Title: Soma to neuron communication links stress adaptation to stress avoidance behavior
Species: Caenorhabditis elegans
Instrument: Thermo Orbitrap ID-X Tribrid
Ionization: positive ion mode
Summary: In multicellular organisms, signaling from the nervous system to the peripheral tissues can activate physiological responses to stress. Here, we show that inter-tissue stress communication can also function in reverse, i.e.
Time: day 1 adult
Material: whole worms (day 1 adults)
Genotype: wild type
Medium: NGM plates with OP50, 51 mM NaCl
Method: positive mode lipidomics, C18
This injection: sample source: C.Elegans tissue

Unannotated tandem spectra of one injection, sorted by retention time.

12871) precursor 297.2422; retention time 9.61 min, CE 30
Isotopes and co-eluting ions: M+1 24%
73.456 840
82.513 854
201.621 904
250.911 999

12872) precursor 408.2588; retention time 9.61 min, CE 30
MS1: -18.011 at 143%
51.058 938
58.903 926
63.050 874
113.080 999

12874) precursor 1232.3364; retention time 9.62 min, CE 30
156.865 355
184.074 448
273.854 341
363.995 352
645.486 999
646.487 727
706.273 325
769.478 511
770.486 366
829.538 480
1077.306 369
1171.962 338

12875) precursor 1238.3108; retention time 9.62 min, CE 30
132.104 376
184.073 924
217.924 411
353.763 460
399.210 388
504.347 999
524.314 753
525.311 543
1063.429 454

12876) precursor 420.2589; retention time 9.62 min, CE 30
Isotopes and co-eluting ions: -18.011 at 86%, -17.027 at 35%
114.866 791
154.986 802
203.156 999
206.193 794
397.400 890

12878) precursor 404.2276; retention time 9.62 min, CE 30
62.158 935
83.238 999
86.343 858
98.816 792
161.462 839
176.516 801

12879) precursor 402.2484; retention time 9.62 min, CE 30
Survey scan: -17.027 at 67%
59.155 851
59.701 999
68.718 930
113.059 953
182.110 892

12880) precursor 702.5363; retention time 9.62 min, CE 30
85.897 30
86.097 32
89.060 48
113.838 26
133.086 43
184.073 999
298.906 28
545.459 32

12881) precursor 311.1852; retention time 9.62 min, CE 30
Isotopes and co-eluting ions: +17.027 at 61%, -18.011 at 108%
60.374 999
78.454 891
100.186 762
124.280 744
129.452 730
153.607 816
236.975 808

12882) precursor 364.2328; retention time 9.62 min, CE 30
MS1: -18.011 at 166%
55.425 677
67.611 737
99.044 999
111.426 744
114.063 685
121.201 710

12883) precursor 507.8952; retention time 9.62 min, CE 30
59.312 890
71.487 838
124.167 891
199.623 999
289.056 943
339.577 815

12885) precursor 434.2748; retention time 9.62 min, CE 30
70.414 906
70.970 800
71.529 999
79.685 943
80.310 977
95.410 914
98.197 879
197.753 839

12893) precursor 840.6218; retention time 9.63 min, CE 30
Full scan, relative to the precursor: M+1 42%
124.931 37
184.073 999
185.077 146
783.569 81

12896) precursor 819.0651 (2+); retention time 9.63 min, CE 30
184.073 999
185.077 98
194.341 63
225.231 58
326.979 57
602.518 81
635.493 175
646.885 58
649.525 107
1403.614 62

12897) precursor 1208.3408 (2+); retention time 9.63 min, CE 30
175.667 116
184.073 999
327.749 108
417.808 115
503.333 110
645.487 305
646.488 125
804.554 194
806.568 113
828.561 237
1823.820 118

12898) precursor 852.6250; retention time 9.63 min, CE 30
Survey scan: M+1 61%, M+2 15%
184.073 999
244.059 49
794.574 79

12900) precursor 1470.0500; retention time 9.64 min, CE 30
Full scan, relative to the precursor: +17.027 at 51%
184.073 999
208.183 79
309.199 78
922.952 87
1162.862 72

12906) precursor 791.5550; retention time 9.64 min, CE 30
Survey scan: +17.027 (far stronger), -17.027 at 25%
170.057 135
184.073 999
482.552 98
502.329 163
575.507 280
618.718 109
623.500 133
697.904 127

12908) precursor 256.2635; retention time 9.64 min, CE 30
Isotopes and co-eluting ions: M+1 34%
59.942 209
111.045 238
186.025 197
221.119 228
256.263 999

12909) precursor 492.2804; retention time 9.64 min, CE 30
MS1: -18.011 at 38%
116.335 955
129.239 999
161.763 878
356.563 958

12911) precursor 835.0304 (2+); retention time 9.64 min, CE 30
184.073 999
185.077 157
186.078 122
288.537 75
432.013 81
522.313 79
524.319 107

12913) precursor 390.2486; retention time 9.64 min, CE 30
51.004 132
95.945 138
115.089 152
146.878 137
149.023 999
174.808 121

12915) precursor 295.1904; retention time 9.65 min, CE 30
52.590 897
63.037 926
98.168 877
158.209 999

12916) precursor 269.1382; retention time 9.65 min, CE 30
86.932 883
101.452 923
129.670 973
141.483 999
193.807 997

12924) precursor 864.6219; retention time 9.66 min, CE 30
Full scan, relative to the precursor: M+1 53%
104.107 15
125.859 14
184.073 999
502.329 23
551.355 18
806.573 62

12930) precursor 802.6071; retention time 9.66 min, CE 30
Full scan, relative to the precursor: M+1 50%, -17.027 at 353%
86.096 29
89.906 27
120.033 25
131.115 26
146.981 39
163.807 23
184.073 999
314.769 23
464.315 30
619.473 61
743.454 34
744.559 73

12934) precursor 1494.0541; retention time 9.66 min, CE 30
184.073 999
329.959 111
420.534 128
1186.769 135

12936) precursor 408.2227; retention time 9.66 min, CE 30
60.940 918
75.039 902
81.944 999
151.848 984

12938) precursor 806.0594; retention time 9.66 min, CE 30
86.096 29
125.000 14
184.073 999

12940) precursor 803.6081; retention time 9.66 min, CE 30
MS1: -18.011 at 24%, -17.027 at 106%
86.070 37
86.096 179
87.897 39
95.086 42
146.982 888
184.073 999
185.077 108
383.723 37
489.967 36
599.498 236
621.485 996
745.470 300

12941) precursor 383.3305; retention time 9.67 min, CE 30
57.623 264
81.726 325
150.236 334
171.453 250
330.869 282
383.330 999

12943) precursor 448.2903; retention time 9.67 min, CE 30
50.878 754
57.818 702
71.713 759
88.113 999
88.290 722
406.114 912
412.606 720

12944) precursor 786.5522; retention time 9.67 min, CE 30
86.096 70
146.982 49
184.052 51
184.073 999
185.077 384
186.078 313
187.080 78
570.546 54
571.556 27
645.493 31
686.036 26
694.337 26
715.969 30
786.563 27

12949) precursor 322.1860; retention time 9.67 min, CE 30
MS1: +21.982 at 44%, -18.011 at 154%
60.772 857
102.816 806
123.080 999
200.434 831
253.872 959

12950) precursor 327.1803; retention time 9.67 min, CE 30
55.410 986
60.621 917
115.063 999
271.020 975
273.698 871
274.483 990

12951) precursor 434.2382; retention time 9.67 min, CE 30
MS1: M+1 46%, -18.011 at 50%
84.955 923
88.112 999
95.118 842
223.112 873
351.039 967

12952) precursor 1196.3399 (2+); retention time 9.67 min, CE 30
184.073 999
185.079 203
310.193 217
502.329 226
599.148 190
742.711 171
1808.479 192

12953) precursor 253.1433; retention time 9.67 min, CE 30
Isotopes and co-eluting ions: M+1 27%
67.081 906
70.600 847
74.588 875
88.222 889
152.123 949
224.584 900
235.135 999

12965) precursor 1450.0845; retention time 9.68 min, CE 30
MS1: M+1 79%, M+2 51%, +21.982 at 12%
184.073 999
472.657 12
706.540 67
744.555 71
747.293 12
762.203 11
786.226 12
1450.096 18

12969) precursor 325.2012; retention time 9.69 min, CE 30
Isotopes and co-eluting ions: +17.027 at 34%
52.261 924
63.917 758
64.920 762
73.928 921
90.613 751
98.808 951
169.727 999

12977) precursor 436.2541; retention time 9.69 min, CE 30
71.132 734
149.022 999
238.874 719
301.588 870
319.973 783
329.614 675

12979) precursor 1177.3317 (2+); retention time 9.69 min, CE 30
184.073 999
217.989 142
233.833 161

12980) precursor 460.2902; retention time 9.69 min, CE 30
68.095 807
74.893 831
159.066 999
386.464 849

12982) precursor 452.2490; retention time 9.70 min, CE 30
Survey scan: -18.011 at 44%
69.674 943
100.669 815
105.906 809
133.086 999
153.878 820

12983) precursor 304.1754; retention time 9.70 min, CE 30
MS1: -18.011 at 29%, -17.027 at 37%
60.205 948
130.836 999
265.593 677

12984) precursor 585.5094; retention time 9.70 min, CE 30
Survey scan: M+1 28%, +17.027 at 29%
109.101 466
113.060 999
393.103 464

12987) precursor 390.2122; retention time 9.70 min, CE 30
92.789 172
103.355 170
149.023 999
202.757 164
276.918 172
301.444 184

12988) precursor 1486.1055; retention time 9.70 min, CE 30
177.361 23
184.073 999
645.526 29
744.554 88

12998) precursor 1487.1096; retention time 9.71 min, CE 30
184.073 999
185.076 18
198.089 13
744.551 95

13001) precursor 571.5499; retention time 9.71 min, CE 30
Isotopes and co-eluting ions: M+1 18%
69.070 138
71.085 144
81.070 84
85.101 143
95.085 172
101.980 79
109.101 191
121.101 78
135.026 65
135.117 78
209.051 71
571.549 999

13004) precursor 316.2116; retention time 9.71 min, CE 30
123.079 996
127.026 746
165.833 783
250.304 790
316.215 999

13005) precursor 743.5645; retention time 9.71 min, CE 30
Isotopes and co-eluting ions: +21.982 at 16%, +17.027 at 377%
86.096 29
125.000 14
184.073 999

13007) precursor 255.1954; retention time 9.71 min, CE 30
80.309 883
82.564 999
101.008 927
106.512 900
116.391 888
123.080 897

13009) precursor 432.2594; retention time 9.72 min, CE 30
51.781 744
64.926 562
88.112 999
95.489 620
239.133 732

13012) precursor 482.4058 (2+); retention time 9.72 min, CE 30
133.086 817
283.176 999
509.487 580
516.549 545

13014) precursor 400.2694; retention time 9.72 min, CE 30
56.764 820
60.985 895
62.890 999
65.869 865
91.618 786
107.937 830
219.598 842

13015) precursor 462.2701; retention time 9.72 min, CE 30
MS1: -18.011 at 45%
88.112 999
92.404 859
94.614 649
141.358 724
144.819 753
209.616 763

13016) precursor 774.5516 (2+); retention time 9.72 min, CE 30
170.556 111
184.073 999
542.152 115
583.476 142
636.564 132
707.468 110
982.663 115
1369.753 112

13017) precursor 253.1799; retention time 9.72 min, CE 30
50.947 953
61.174 938
99.612 999

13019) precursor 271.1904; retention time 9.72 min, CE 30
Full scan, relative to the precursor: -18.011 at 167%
57.352 943
73.913 904
80.518 998
100.574 948
134.226 999
146.644 909
200.162 913

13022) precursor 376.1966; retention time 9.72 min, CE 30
60.585 853
103.416 999
178.909 837

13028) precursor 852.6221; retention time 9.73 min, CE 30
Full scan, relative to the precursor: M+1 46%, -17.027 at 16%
133.121 18
184.073 999
185.078 17
597.489 22
794.575 51

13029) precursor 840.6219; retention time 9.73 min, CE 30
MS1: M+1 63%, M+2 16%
129.096 14
142.942 17
184.073 999
185.077 29
533.640 18
622.916 18
782.574 42

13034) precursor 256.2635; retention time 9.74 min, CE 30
62.389 172
78.683 171
116.445 185
134.471 186
135.036 195
236.180 188
256.263 999

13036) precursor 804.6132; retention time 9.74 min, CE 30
86.096 236
95.085 29
121.102 24
146.982 999
184.073 238
185.077 25
463.223 36
465.240 29
599.503 248
600.509 37
621.485 972
622.489 110
745.477 374
746.483 52

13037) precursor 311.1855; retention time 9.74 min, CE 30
74.661 831
90.621 877
107.656 969
111.486 882
152.181 999

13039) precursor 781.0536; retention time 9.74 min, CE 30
86.096 38
125.000 21
146.982 23
184.073 999
185.077 41
611.500 24
633.476 10

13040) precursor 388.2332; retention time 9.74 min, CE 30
54.456 551
65.218 672
75.560 546
76.611 542
88.112 999
90.079 500
94.519 526
362.182 542

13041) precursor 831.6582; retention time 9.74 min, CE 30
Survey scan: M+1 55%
125.000 16
184.073 999

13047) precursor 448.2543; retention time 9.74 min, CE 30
88.112 999
161.199 673
248.070 697
306.811 675
405.497 716

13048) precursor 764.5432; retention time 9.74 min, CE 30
93.070 153
109.086 141
129.056 119
184.074 402
195.002 999
299.184 115
623.505 702
624.510 148

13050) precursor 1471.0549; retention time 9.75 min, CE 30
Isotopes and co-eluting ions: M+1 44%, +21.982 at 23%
184.073 999
661.824 111
848.323 85
906.862 84

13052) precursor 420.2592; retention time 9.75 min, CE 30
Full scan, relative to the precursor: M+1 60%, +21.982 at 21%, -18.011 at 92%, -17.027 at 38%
51.000 908
101.973 854
111.918 860
113.060 816
268.767 999

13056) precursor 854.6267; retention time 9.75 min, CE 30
146.982 746
184.074 248
186.975 78
671.501 226
672.502 999
796.503 176

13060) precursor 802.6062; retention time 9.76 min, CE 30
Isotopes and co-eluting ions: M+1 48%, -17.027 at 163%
149.874 20
184.073 999
744.556 61
784.115 20

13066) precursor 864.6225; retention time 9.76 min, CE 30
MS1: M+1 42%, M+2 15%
104.107 42
184.073 999
191.818 33
309.053 36
806.582 59

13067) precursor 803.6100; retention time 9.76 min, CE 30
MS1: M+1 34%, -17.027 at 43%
86.096 298
135.116 29
143.938 32
146.982 856
159.989 27
184.073 749
185.076 68
463.220 44
599.502 263
621.485 999
666.240 33
745.474 376

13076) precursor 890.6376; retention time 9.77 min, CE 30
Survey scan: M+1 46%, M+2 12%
184.073 999
286.706 35
438.934 43
832.586 51

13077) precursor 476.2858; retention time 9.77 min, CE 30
54.392 825
62.343 789
79.721 930
140.268 943
143.504 892
163.332 999
202.425 779
250.506 920
332.674 860

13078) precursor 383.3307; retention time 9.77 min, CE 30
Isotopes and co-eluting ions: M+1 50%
127.870 250
301.982 250
338.308 239
383.329 999

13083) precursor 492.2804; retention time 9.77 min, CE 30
81.026 776
102.127 809
113.059 787
272.738 965
291.299 999

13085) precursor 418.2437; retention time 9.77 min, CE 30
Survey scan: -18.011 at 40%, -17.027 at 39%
95.325 783
162.067 762
163.930 999
189.726 806
229.877 808

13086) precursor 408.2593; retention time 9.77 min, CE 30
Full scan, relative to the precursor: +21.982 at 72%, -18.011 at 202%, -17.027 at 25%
50.678 914
54.653 947
62.415 995
71.331 949
74.283 930
89.686 852
124.970 923
133.568 966
158.395 848
162.507 999
189.894 963

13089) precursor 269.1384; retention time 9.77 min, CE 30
50.888 876
55.414 900
58.269 836
75.688 976
109.101 877
114.224 821
140.715 999
165.090 919

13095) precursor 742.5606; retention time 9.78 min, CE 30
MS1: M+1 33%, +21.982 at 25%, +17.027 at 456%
86.097 238
146.982 203
165.956 161
184.073 849
284.101 161
339.682 168
570.545 999
573.488 411

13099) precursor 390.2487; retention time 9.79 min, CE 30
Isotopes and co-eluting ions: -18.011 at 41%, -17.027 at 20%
53.661 129
128.581 113
149.023 999
204.199 109

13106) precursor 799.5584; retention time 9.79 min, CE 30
86.097 205
132.966 120
146.982 260
184.073 999
401.750 122
625.995 130

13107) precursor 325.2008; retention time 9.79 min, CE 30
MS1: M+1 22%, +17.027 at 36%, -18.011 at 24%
64.452 943
71.912 817
77.538 940
82.011 999
89.136 852
105.229 892
169.333 826

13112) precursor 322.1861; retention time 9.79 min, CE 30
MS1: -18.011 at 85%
52.790 782
89.651 999
92.337 786
172.937 716
191.310 775
206.806 730
263.198 898

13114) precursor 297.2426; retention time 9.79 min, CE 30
71.101 827
95.852 999
266.046 983

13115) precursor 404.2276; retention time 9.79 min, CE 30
88.112 922
90.953 999
143.036 876
198.014 912
201.917 704
240.986 836
282.874 727
